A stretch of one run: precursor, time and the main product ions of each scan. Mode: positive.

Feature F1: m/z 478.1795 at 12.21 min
123.0542 (7), 151.1624 (6), 371.0156 (19), 415.4141 (6),
418.3716 (9), 433.4174 (6), 442.4385 (11), 459.4550 (78),
460.4498 (100), 461.3878 (90)

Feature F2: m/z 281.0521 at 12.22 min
137.1523 (7), 181.1523 (8), 193.1786 (8), 205.1629 (6),
221.1539 (16), 223.2318 (13), 235.2446 (14), 245.2377 (17),
263.0881 (100), 264.2930 (10)

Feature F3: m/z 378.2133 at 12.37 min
99.0354 (7), 123.0944 (7), 181.0964 (6), 315.3158 (7),
318.2341 (14), 320.1989 (9), 342.3413 (6), 350.3636 (7),
360.2131 (100), 361.2557 (15)

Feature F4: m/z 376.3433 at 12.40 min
95.0852 (45), 109.1017 (50), 114.9012 (32), 122.1047 (40),
253.7916 (34), 262.2198 (32), 265.8318 (34), 267.0783 (33),
290.9246 (36), 358.2789 (100)

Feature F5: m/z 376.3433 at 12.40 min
163.1299 (9), 313.1194 (12), 316.2849 (12), 330.1883 (11),
331.1885 (11), 340.3835 (11), 341.2065 (10), 348.1151 (8),
358.2568 (100), 359.2573 (60)

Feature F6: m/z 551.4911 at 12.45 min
475.3899 (23), 477.3620 (6), 491.2432 (16), 493.3520 (100),
495.2082 (12), 505.3187 (9), 515.3755 (13), 532.5829 (9),
533.4534 (57), 534.5300 (6)

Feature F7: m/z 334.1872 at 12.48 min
97.0681 (19), 101.0833 (21), 109.1208 (14), 113.0180 (23),
149.1502 (12), 171.0905 (20), 274.2142 (20), 276.2495 (17),
316.2381 (100), 317.1665 (53)

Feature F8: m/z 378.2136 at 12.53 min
115.1357 (6), 123.0153 (15), 265.2177 (7), 304.3033 (5),
315.1569 (9), 318.3163 (11), 336.3382 (6), 342.2590 (10),
360.2358 (100), 361.2445 (16)

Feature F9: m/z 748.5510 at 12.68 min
184.0202 (100), 659.7107 (2), 660.5735 (1), 685.7026 (1),
687.7131 (3), 688.5682 (2), 712.6127 (2), 729.6489 (11),
730.5813 (42), 731.5285 (3)

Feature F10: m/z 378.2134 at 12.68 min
97.1271 (10), 115.0687 (10), 123.1165 (11), 316.2276 (8),
318.2502 (23), 332.2665 (11), 342.3921 (14), 359.3155 (10),
360.2696 (100), 361.1921 (16)

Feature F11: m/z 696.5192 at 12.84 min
184.0193 (100), 615.5898 (2), 622.3419 (2), 633.5406 (3),
635.4609 (2), 636.4893 (4), 660.5218 (2), 677.5876 (6),
678.5068 (26), 679.5692 (2)

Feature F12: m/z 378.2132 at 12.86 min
97.1062 (7), 111.1126 (7), 115.0883 (9), 123.0719 (9),
318.2849 (11), 320.2156 (6), 342.4174 (13), 359.3574 (7),
360.2792 (100), 361.3105 (12)

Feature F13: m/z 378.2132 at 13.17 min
115.1446 (10), 122.9537 (11), 290.2511 (10), 315.2560 (11),
318.3582 (14), 319.3124 (13), 332.3169 (10), 342.2946 (12),
360.2862 (100), 361.2551 (13)

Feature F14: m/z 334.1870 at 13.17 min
101.0958 (14), 111.0257 (12), 113.0041 (14), 115.1179 (14),
123.0895 (13), 167.0414 (15), 171.1957 (13), 274.2163 (18),
316.1865 (100), 317.1162 (36)

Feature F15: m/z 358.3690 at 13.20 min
295.2301 (12), 296.2222 (8), 300.1505 (9), 312.1799 (9),
313.2169 (30), 322.3406 (15), 323.2588 (10), 340.2036 (88),
341.1717 (70), 358.3724 (100)

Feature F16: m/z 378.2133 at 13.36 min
113.1129 (6), 122.9987 (14), 290.2502 (8), 318.2625 (11),
320.3827 (8), 321.2947 (8), 342.2577 (11), 359.4044 (9),
360.2712 (100), 361.2678 (15)

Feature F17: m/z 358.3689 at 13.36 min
357.3574 (21), 358.1904 (1), 358.2379 (1), 358.2896 (1),
358.3048 (1), 358.3369 (1), 358.3696 (100)

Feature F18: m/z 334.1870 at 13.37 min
95.1289 (13), 113.0293 (18), 123.1588 (14), 149.1164 (17),
167.0704 (11), 171.1606 (14), 274.2055 (24), 306.3380 (11),
316.2823 (100), 317.1990 (20)

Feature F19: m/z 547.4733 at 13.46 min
95.0858 (42), 97.1014 (27), 109.1015 (28), 111.1172 (16),
121.1016 (41), 123.1172 (23), 135.1173 (36), 149.1331 (16),
237.2222 (29), 547.4711 (100)

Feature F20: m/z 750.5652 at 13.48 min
184.0439 (100), 227.1982 (8), 255.1579 (4), 283.2365 (11),
311.2699 (3), 690.6364 (3), 715.5995 (3), 731.6744 (9),
732.6522 (19), 733.6399 (8)

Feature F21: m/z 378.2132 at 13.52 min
97.1344 (6), 115.1142 (7), 123.0957 (10), 169.0108 (6),
290.2189 (10), 318.1991 (18), 321.2820 (7), 342.3316 (14),
360.3597 (100), 361.3372 (11)

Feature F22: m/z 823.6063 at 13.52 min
123.1172 (12), 202.1081 (10), 283.2641 (5), 284.1865 (18),
324.2178 (4), 340.3221 (100), 366.3376 (5), 402.2135 (9),
623.5010 (32), 823.6060 (37)

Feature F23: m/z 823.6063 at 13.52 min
283.2393 (9), 284.1680 (20), 340.3253 (64), 402.1893 (19),
567.3575 (8), 583.4473 (5), 623.4854 (100), 705.5746 (21),
723.6070 (13), 805.5537 (6)

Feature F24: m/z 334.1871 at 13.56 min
97.0938 (16), 101.1314 (19), 110.9268 (18), 113.0541 (18),
149.0448 (17), 169.1327 (14), 171.1097 (21), 274.2478 (18),
316.2233 (100), 317.1624 (45)

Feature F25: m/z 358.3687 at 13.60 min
357.3573 (21), 357.3935 (1), 358.2804 (1), 358.3696 (100),
358.4062 (2), 358.4338 (1)

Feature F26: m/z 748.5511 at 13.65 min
184.0202 (90), 476.3235 (47), 494.3137 (100), 504.3527 (20),
522.3777 (38), 688.5510 (8), 712.5924 (6), 729.6360 (20),
730.6151 (48), 731.6204 (7)

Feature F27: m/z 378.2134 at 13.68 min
98.9481 (10), 123.1448 (13), 290.2503 (7), 315.2778 (8),
318.2849 (23), 320.2499 (9), 332.2825 (8), 342.3707 (14),
360.2365 (100), 361.1843 (19)

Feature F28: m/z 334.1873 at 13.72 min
97.1223 (16), 101.0145 (21), 113.0988 (15), 123.0999 (11),
149.0284 (25), 167.0703 (11), 171.1238 (15), 274.2251 (30),
316.1935 (100), 317.1221 (32)

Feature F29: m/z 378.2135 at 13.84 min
97.1188 (5), 123.1208 (6), 137.1323 (6), 248.0461 (6),
318.2934 (11), 320.3073 (7), 332.2402 (7), 342.2440 (12),
360.2450 (100), 361.2711 (19)

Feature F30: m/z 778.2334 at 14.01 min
184.0494 (50), 185.0741 (27), 309.2724 (25), 355.0688 (24),
703.5800 (25), 715.6395 (28), 742.5049 (31), 743.2532 (59),
759.7419 (96), 760.6788 (100)

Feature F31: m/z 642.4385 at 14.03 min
505.4653 (5), 519.4853 (4), 554.5499 (3), 568.5130 (3),
582.5231 (7), 584.5477 (4), 606.5610 (4), 623.9321 (14),
624.7769 (77), 625.4879 (100)

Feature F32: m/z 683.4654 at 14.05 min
502.5549 (29), 503.5562 (12), 520.5317 (11), 595.4623 (11),
623.4466 (40), 625.7661 (13), 637.1964 (13), 664.7258 (49),
665.5868 (100), 666.5547 (24)

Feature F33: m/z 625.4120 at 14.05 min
185.0847 (7), 215.1332 (7), 265.1022 (8), 339.2920 (12),
340.2490 (13), 383.2829 (8), 501.3648 (38), 503.3590 (33),
519.2915 (44), 607.3807 (100)

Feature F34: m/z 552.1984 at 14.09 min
478.2636 (13), 489.4940 (16), 492.3432 (16), 495.3500 (13),
496.3441 (19), 507.4967 (40), 516.5028 (15), 533.4781 (90),
534.4342 (100), 535.4219 (31)

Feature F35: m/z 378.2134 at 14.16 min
97.1338 (14), 99.0379 (7), 123.1223 (15), 290.2010 (8),
318.2921 (9), 332.2393 (6), 334.2077 (9), 343.1469 (10),
360.3141 (100), 361.3366 (15)

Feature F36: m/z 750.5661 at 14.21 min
183.9666 (100), 185.0303 (2), 478.3342 (2), 494.3070 (3),
495.3730 (4), 690.4675 (4), 715.7030 (2), 731.5264 (10),
732.5653 (17), 733.5925 (5)

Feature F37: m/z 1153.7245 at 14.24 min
468.8884 (30), 655.5999 (36), 846.3859 (33), 884.8539 (29),
893.9269 (30), 967.8884 (28), 979.9329 (26), 1066.0240 (55),
1094.0135 (44), 1135.8823 (100)

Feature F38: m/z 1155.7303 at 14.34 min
917.8757 (18), 921.7890 (14), 983.8737 (18), 1051.9902 (14),
1081.9026 (20), 1093.7272 (19), 1095.3600 (25), 1096.0676 (23),
1137.7510 (100), 1138.6783 (25)

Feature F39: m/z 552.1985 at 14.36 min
221.0799 (8), 355.0349 (11), 371.0515 (100), 445.2420 (31),
496.2940 (11), 507.5359 (10), 517.4191 (8), 533.4290 (29),
534.4407 (43), 535.4755 (16)

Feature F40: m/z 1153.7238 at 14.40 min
630.5452 (30), 791.0785 (28), 844.5601 (30), 1023.8682 (25),
1051.9641 (30), 1068.0016 (33), 1071.6594 (25), 1079.8872 (24),
1093.8898 (28), 1135.7692 (100)

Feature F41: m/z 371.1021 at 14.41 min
91.0579 (20), 123.1176 (8), 149.0454 (7), 181.0848 (9),
209.0806 (9), 245.1405 (7), 267.0006 (26), 285.0111 (100),
287.9435 (5), 355.0721 (69)

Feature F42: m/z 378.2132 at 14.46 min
111.1142 (6), 113.0408 (6), 248.1799 (7), 290.2398 (6),
315.2263 (6), 318.2188 (20), 319.2592 (7), 342.3691 (12),
360.2428 (100), 361.2174 (21)

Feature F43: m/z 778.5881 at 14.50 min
183.9894 (100), 184.9928 (25), 185.9921 (11), 513.4222 (1),
637.6060 (1), 718.6325 (2), 759.8008 (2), 760.6421 (10),
761.6192 (1)

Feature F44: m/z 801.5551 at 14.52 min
146.9830 (9), 184.0742 (100), 185.0775 (13), 199.1707 (5),
227.2022 (8), 228.2063 (4), 616.5032 (7), 617.5029 (14),
618.5084 (40), 742.5072 (9)

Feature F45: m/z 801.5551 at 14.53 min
183.9614 (14), 219.1326 (16), 618.5734 (13), 713.4654 (11),
727.4075 (8), 739.7642 (12), 741.5895 (50), 742.4922 (100),
782.9149 (20), 783.7743 (79)

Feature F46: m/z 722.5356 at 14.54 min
184.0026 (100), 364.1539 (5), 539.4671 (3), 581.5590 (3),
661.5115 (4), 662.5476 (4), 663.4247 (7), 703.5530 (8),
704.5892 (22), 705.4673 (45)

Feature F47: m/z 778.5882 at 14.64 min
184.0103 (100), 185.0621 (26), 185.9688 (8), 227.1768 (11),
718.6288 (8), 742.6674 (3), 744.6484 (3), 760.5402 (34),
761.5591 (4), 778.5950 (10)

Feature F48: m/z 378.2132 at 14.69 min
97.1362 (9), 99.0396 (7), 123.1386 (17), 155.1056 (6),
303.1354 (6), 318.1632 (20), 319.1622 (9), 342.2998 (12),
360.2110 (100), 361.3261 (21)

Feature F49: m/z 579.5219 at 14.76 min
491.5575 (2), 503.3756 (28), 519.4188 (9), 520.8744 (18),
521.4977 (100), 543.4658 (4), 560.6616 (9), 561.5076 (22),
562.5225 (2), 579.5231 (3)

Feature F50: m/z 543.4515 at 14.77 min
316.2500 (55), 344.2719 (45), 345.3097 (10), 455.3932 (11),
483.4185 (20), 507.3718 (15), 515.6260 (8), 524.5828 (18),
525.4368 (100), 526.4819 (23)

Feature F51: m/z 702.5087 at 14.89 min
184.0145 (100), 640.6645 (2), 641.7218 (2), 642.6141 (3),
644.6848 (2), 656.6352 (2), 666.6116 (2), 683.5784 (14),
684.6370 (22), 685.5842 (3)

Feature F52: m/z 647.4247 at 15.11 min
379.3271 (7), 423.1421 (25), 479.1984 (100), 480.2284 (5),
535.2234 (80), 536.1731 (5), 590.6906 (6), 591.3898 (53),
628.5341 (11), 629.5714 (28)

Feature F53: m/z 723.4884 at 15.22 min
364.3044 (11), 365.2838 (9), 660.6031 (5), 663.5128 (14),
664.6171 (8), 665.5995 (6), 687.6600 (8), 704.6002 (35),
705.5815 (100), 706.5921 (53)

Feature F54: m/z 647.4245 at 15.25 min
379.3205 (9), 423.1522 (33), 479.2700 (100), 480.2448 (6),
535.2832 (91), 536.2721 (7), 587.4269 (9), 591.3004 (61),
628.6404 (15), 629.6221 (33)

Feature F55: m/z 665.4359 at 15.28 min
183.9902 (4), 552.3550 (4), 553.3150 (12), 591.4213 (15),
608.3262 (17), 609.3720 (83), 623.4934 (2), 646.8661 (5),
647.4675 (100), 648.3745 (3)

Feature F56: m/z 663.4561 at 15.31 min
184.0742 (45), 439.2054 (7), 440.2086 (12), 495.2682 (39),
496.2716 (100), 551.3315 (17), 552.3347 (74), 607.3918 (2),
608.3984 (17)

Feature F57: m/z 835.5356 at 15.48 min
227.2140 (5), 575.5519 (3), 649.5815 (13), 650.5612 (100),
737.6830 (2), 775.4420 (6), 799.7503 (2), 816.7812 (6),
817.6493 (15), 818.6786 (4)

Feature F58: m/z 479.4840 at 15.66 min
109.0953 (53), 123.1022 (47), 125.0891 (33), 137.0683 (34),
151.0648 (74), 165.1065 (32), 179.1546 (29), 193.1779 (43),
443.4287 (48), 461.3956 (100)

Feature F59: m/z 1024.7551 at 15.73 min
99.0443 (2), 111.0444 (2), 125.0604 (1), 133.0864 (2),
155.0709 (2), 227.2016 (100), 227.2424 (1), 255.2330 (25),
283.2644 (96)

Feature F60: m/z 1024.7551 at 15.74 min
227.1234 (48), 255.1863 (18), 283.2108 (100), 359.1969 (2),
487.2707 (2), 543.3566 (3), 587.2755 (2), 1005.9208 (2),
1006.9675 (6), 1007.7830 (5)

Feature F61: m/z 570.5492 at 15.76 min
135.0845 (10), 137.0220 (6), 149.0819 (8), 207.2647 (6),
225.1171 (54), 254.2812 (20), 272.2626 (100), 328.3716 (15),
496.5087 (11), 552.3260 (7)

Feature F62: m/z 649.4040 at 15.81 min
95.0857 (2), 184.0742 (3), 369.0920 (2), 387.1715 (2),
425.1529 (16), 481.2158 (66), 495.2712 (2), 536.3013 (2),
537.2785 (100), 593.3406 (18)

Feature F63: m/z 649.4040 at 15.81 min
537.2205 (18), 591.6809 (1), 593.2711 (100), 613.6290 (1),
630.5436 (2), 631.5740 (4)

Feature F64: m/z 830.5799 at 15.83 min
127.1542 (3), 184.0742 (100), 185.0769 (12), 207.9976 (5),
227.2010 (3), 233.2639 (3), 402.2746 (4), 427.1445 (5),
747.5195 (3), 812.6551 (3)

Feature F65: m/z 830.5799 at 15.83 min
184.1009 (8), 645.6323 (11), 743.4219 (11), 768.8427 (6),
770.6944 (17), 784.5584 (9), 794.6706 (10), 811.7687 (16),
812.6584 (100), 813.4478 (7)

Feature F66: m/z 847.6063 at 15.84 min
283.0426 (14), 587.6041 (11), 773.8422 (12), 785.8163 (14),
787.1918 (12), 787.8602 (15), 811.7750 (11), 828.7570 (26),
829.6829 (100), 830.6443 (16)

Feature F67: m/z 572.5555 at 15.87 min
225.2265 (48), 226.2136 (41), 254.2894 (22), 255.3224 (21),
272.3213 (91), 273.3140 (100), 274.3075 (9), 328.3495 (12),
329.3526 (15), 497.5731 (18)

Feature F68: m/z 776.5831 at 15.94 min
183.9779 (32), 504.3280 (43), 504.9485 (2), 521.1575 (3),
522.3320 (100), 716.6714 (2), 717.4856 (1), 758.4764 (10)

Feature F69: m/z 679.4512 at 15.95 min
184.0741 (45), 439.2051 (22), 455.2003 (10), 493.2519 (10),
495.2679 (29), 511.2628 (100), 549.3145 (14), 567.3256 (63),
605.3782 (13), 623.3887 (13)

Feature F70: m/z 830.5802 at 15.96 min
105.0743 (6), 109.1010 (6), 139.9322 (6), 183.7855 (6),
184.0741 (100), 207.9989 (9), 219.9814 (6), 299.0900 (6),
524.7567 (7), 812.6588 (11)

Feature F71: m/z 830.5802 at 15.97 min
184.0980 (11), 575.6779 (8), 756.4473 (8), 768.9294 (12),
770.8154 (15), 784.9540 (9), 794.2679 (10), 811.6172 (17),
812.6857 (100), 813.7932 (7)

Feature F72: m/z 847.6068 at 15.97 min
221.9917 (15), 283.0239 (27), 565.4396 (12), 648.5756 (14),
662.5928 (10), 787.5166 (31), 803.7381 (10), 811.5408 (20),
829.0458 (44), 829.7094 (100)

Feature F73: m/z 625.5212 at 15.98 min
91.0545 (41), 93.0701 (35), 95.0858 (66), 105.0702 (34),
109.1015 (40), 119.0859 (39), 131.0860 (39), 133.1016 (26),
341.3065 (100), 625.5178 (51)

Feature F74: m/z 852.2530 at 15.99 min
282.9548 (100), 355.0410 (6), 357.0197 (4), 445.0683 (3),
570.6001 (20), 592.5842 (34), 610.5750 (9), 817.1030 (12),
833.5129 (4), 834.5116 (7)

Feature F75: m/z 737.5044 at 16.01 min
184.0207 (100), 227.0975 (13), 255.2141 (7), 497.5078 (7),
552.6887 (9), 677.3824 (33), 679.6449 (7), 718.6851 (29),
719.5895 (56), 720.4953 (18)

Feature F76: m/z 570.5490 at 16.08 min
135.1356 (8), 149.1406 (8), 225.1689 (50), 254.2544 (23),
271.3385 (8), 272.2642 (100), 328.3997 (12), 496.5429 (15),
552.3630 (14), 553.4225 (7)

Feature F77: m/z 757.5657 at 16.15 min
167.9352 (6), 184.0740 (75), 185.0774 (18), 195.0038 (38),
207.9989 (36), 225.2225 (9), 550.4963 (13), 570.5442 (10),
571.5516 (19), 572.5569 (100)

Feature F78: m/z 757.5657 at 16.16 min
339.3383 (1), 570.5688 (16), 571.5984 (20), 572.5828 (100),
669.7518 (2), 697.0103 (1), 697.7670 (2), 721.7366 (2),
738.7031 (5), 739.6261 (13)

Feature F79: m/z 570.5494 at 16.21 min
121.0836 (5), 123.1469 (5), 135.0746 (12), 149.0723 (8),
172.2069 (3), 207.2465 (5), 225.2192 (49), 254.3130 (21),
272.3191 (100), 328.3767 (14)

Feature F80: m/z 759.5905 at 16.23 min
618.5697 (25), 697.7710 (13), 699.7182 (10), 713.7361 (7),
715.6694 (7), 716.5765 (14), 723.5866 (13), 740.7173 (13),
741.6310 (100), 742.5038 (12)

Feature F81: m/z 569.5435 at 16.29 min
122.9113 (6), 136.8723 (9), 163.1875 (8), 225.2540 (47),
254.2783 (27), 271.1357 (5), 272.3134 (100), 328.3343 (10),
496.7046 (8), 550.6928 (7)

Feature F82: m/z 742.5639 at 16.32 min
184.0291 (100), 570.5806 (24), 655.6204 (6), 683.6500 (12),
684.6140 (7), 697.4691 (8), 706.5240 (21), 723.6868 (44),
724.6759 (73), 725.7513 (12)

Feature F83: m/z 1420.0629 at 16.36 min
495.4921 (16), 514.3418 (12), 643.6864 (16), 678.6907 (13),
701.6277 (18), 732.2456 (27), 742.4300 (100), 756.0865 (13),
827.5621 (16), 1359.5439 (25)

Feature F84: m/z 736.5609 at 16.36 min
184.1047 (24), 551.4534 (5), 595.5304 (95), 673.6965 (7),
677.9791 (9), 678.5969 (33), 700.8645 (6), 717.8347 (21),
718.6185 (100), 719.7395 (10)

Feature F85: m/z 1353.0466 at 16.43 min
657.5991 (1), 675.4879 (55), 676.5544 (5), 678.4395 (73),
689.4358 (3), 692.5094 (6), 781.5539 (1), 858.6813 (2),
859.7108 (4), 861.4630 (100)

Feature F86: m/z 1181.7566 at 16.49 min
521.1121 (18), 771.5839 (15), 813.4619 (21), 890.8558 (16),
1079.9890 (15), 1107.9486 (30), 1121.9550 (15), 1149.7853 (17),
1163.8308 (100), 1164.4475 (17)

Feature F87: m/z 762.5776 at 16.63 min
184.0415 (21), 550.3475 (25), 563.6896 (13), 577.5413 (18),
621.5052 (100), 704.4515 (24), 726.5954 (12), 743.8951 (16),
744.6769 (38), 745.7025 (10)

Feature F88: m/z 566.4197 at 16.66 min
425.4243 (47), 505.3309 (6), 530.5261 (1), 547.8434 (15),
548.4707 (100), 549.5615 (1)

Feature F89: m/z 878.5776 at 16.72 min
477.5063 (9), 729.7490 (8), 789.7858 (10), 818.5209 (13),
819.5311 (31), 843.0172 (16), 844.1356 (8), 860.0885 (24),
860.7287 (100), 861.5048 (22)

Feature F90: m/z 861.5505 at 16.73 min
313.2833 (11), 601.5789 (57), 759.7504 (13), 799.7704 (14),
801.6409 (36), 824.8353 (11), 825.7210 (19), 829.5576 (11),
843.0006 (53), 843.7249 (100)

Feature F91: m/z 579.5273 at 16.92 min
239.2391 (54), 240.2248 (44), 247.2360 (24), 248.2272 (24),
265.2403 (100), 266.2534 (100), 321.2625 (27), 322.3123 (34),
504.5354 (26), 579.5206 (19)

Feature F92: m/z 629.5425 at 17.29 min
203.0950 (3), 204.2075 (2), 269.1801 (5), 270.1753 (5),
271.1552 (4), 340.2773 (2), 341.3347 (52), 342.2953 (100),
343.2805 (59), 611.5295 (4)

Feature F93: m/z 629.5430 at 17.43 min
265.2105 (14), 269.2002 (6), 270.2749 (6), 291.2102 (8),
341.3188 (52), 342.3346 (100), 343.3210 (65), 347.3041 (13),
555.4744 (6), 611.5396 (9)

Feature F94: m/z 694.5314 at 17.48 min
125.0004 (1), 184.0740 (100), 185.0776 (26), 186.0784 (10)

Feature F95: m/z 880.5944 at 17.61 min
227.2034 (16), 556.4906 (25), 793.4933 (16), 804.5608 (13),
820.1049 (16), 820.8560 (16), 844.6477 (21), 862.0108 (36),
862.8667 (100), 863.7670 (15)

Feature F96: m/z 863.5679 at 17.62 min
184.0746 (15), 200.9898 (12), 227.2008 (15), 388.1513 (11),
389.1481 (60), 639.1955 (10), 678.5502 (19), 695.2479 (43),
751.3166 (100), 807.3806 (62)

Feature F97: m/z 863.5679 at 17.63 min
603.6167 (13), 677.8165 (7), 678.5219 (28), 751.4539 (9),
765.7360 (7), 803.7421 (11), 806.5332 (21), 807.3716 (100),
845.1640 (20), 845.8083 (33)

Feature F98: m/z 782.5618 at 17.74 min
184.0148 (100), 185.0031 (28), 186.0167 (10), 498.4177 (1),
764.9001 (1)

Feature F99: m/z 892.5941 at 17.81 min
545.4216 (9), 707.5304 (11), 755.6556 (9), 818.7006 (8),
829.8915 (8), 832.5994 (20), 834.7029 (8), 847.9912 (8),
873.4175 (20), 874.7877 (100)

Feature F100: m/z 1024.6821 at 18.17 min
420.4626 (6), 520.7600 (12), 678.6385 (8), 756.4964 (7),
936.9550 (11), 967.0768 (8), 992.8021 (8), 1005.9328 (27),
1006.7562 (100), 1007.5544 (11)

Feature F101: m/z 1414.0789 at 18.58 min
706.6265 (99), 707.6076 (100), 708.5625 (19), 720.5374 (14),
721.6211 (15), 722.6967 (3), 889.7035 (6), 890.6760 (7),
1353.9402 (5), 1354.8966 (2)

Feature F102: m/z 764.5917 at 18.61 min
95.0857 (4), 104.1073 (27), 119.0864 (3), 121.1018 (4),
184.0742 (100), 262.2542 (17), 337.2760 (3), 339.2905 (14),
623.5056 (27), 746.5480 (5)

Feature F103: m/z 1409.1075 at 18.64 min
685.6136 (2), 703.5034 (59), 704.4838 (3), 706.4855 (81),
717.7203 (2), 720.5101 (9), 886.6051 (3), 887.8010 (5),
889.4843 (100), 890.2285 (2)

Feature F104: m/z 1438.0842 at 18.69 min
704.5971 (17), 705.8158 (20), 706.5743 (75), 732.5955 (100),
733.5736 (21), 734.5575 (15), 746.5864 (12), 915.7455 (22),
916.6581 (31), 917.5984 (30)

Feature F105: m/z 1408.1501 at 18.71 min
685.6816 (4), 702.7800 (14), 703.6178 (79), 704.6080 (100),
705.6517 (41), 718.6996 (4), 885.2854 (5), 886.5992 (72),
887.6656 (81), 888.7098 (32)

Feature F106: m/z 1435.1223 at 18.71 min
685.6384 (2), 703.4891 (55), 717.7134 (2), 732.5016 (81),
746.5648 (8), 835.7162 (2), 856.6003 (1), 914.3212 (6),
915.5620 (100), 916.3596 (1)

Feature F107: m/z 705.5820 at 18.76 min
125.0004 (1), 184.0742 (100), 185.0778 (28), 186.0786 (12)

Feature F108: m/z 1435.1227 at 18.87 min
702.6588 (10), 703.6035 (51), 704.5762 (20), 732.5385 (91),
733.6219 (41), 746.5541 (9), 747.5547 (4), 914.3704 (8),
915.5657 (100), 916.6273 (44)

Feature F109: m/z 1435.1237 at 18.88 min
702.5626 (26), 703.5779 (59), 717.6782 (4), 731.9734 (12),
732.6091 (91), 733.5642 (7), 746.5902 (13), 913.9875 (5),
915.5338 (100), 916.2307 (3)

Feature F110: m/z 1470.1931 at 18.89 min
731.8751 (10), 732.5873 (73), 733.5536 (12), 734.6061 (14),
735.5962 (17), 736.6006 (10), 737.8352 (12), 738.7290 (51),
746.6129 (8), 915.5093 (100)

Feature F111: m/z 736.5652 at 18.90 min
184.0141 (100), 185.0402 (62), 186.0136 (50), 187.1236 (10),
188.1823 (3), 499.4000 (2), 500.4426 (1), 677.5329 (1)

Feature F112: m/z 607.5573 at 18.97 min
135.0949 (17), 149.1441 (10), 247.2185 (14), 248.2455 (16),
265.2209 (72), 266.2541 (100), 267.2376 (69), 268.2498 (32),
269.3021 (19), 533.5896 (25)

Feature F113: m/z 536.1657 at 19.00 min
149.0456 (46), 167.0563 (13), 221.0855 (11), 223.0648 (10),
281.0525 (61), 299.0632 (100), 341.0196 (10), 344.9782 (19),
359.0303 (16), 415.0388 (52)

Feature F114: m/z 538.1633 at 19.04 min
149.0454 (68), 281.0522 (48), 282.0530 (23), 283.0496 (62),
299.0627 (81), 300.0633 (37), 301.0604 (100), 346.9755 (27),
361.0278 (21), 417.0363 (84)

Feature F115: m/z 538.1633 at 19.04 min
281.0210 (15), 281.9995 (8), 283.0102 (18), 504.2932 (8),
505.1052 (44), 519.4506 (4), 521.0148 (100)

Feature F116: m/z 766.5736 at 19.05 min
184.0330 (62), 623.5714 (9), 624.6055 (19), 625.5267 (100),
749.6179 (1)

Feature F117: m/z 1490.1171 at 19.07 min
732.5262 (98), 746.5765 (14), 757.7794 (9), 758.5848 (100),
759.3900 (4), 772.5513 (15), 915.5320 (6), 941.5569 (8),
942.5341 (2), 1430.9988 (8)

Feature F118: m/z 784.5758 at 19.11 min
184.0530 (100), 185.0308 (31), 186.0229 (10)

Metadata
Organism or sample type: Homo sapiens
Instrument: LTQ Orbitrap Velos
Treatment: mock infection
Material: cells
Strain: HEK293T-ACE2
Time: 24 h
Project: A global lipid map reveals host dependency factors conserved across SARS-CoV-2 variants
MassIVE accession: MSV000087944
